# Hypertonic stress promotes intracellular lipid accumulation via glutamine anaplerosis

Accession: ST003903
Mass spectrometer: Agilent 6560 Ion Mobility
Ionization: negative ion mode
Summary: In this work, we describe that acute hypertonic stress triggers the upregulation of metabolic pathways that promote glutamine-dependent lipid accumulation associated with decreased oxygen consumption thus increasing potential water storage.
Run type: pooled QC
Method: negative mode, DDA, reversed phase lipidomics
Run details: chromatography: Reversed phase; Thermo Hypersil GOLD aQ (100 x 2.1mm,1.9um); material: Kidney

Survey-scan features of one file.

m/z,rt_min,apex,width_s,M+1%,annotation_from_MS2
463.289,6.60,1.3e4,12,34,
506.326,6.61,4.8e4,31,30,
552.367,6.80,1.4e4,12,-,
329.248,6.81,2.3e4,11,28,
279.233,6.83,5.0e4,14,21,
554.383,6.94,1.8e5,11,31,
494.361,6.95,1.6e4,11,42,
532.341,6.97,2.6e4,28,30,LPE 22:2; C27H52NO7P [M-H]-
464.315,7.03,5.6e4,13,29,
466.330,7.11,9.7e4,11,29,
305.249,7.25,1.4e5,10,23,
639.574,7.25,1.6e4,9,46,
331.264,7.29,4.8e4,8,25,
255.233,7.33,6.8e4,11,20,
185.028,7.49,1.3e4,23,-,
281.249,7.53,3.1e5,11,19,
325.185,7.54,2.2e4,12,23,
655.422,7.54,1.6e4,9,46,
473.283,7.56,2.5e4,26,-,
311.169,7.56,2.3e4,12,-,
466.308,7.61,4.7e4,15,-,
596.393,7.69,2.0e4,11,33,
467.307,7.69,1.5e4,14,-,
465.305,7.70,1.5e5,15,-,
307.264,7.83,4.5e4,24,24,
622.409,7.88,1.6e4,15,-,LPC 22:1; C30H60NO7P [M+HCOO]-
269.249,8.09,9.1e4,11,21,
534.357,8.09,5.1e4,11,31,LPE 22:1; C27H54NO7P [M-H]-
333.280,8.36,1.6e4,9,25,
492.346,8.40,2.2e4,10,27,
112.985,8.70,3.0e4,39,-,
283.265,8.83,1.2e5,9,21,
473.282,8.84,1.6e4,21,31,
309.280,8.97,4.3e4,11,26,
112.985,9.10,3.4e4,34,-,
650.440,9.26,1.3e4,12,41,
297.280,9.57,2.6e5,8,21,
248.973,9.57,3.7e4,276,-,
473.282,9.57,2.3e4,13,30,
865.502,9.57,2.0e4,8,53,
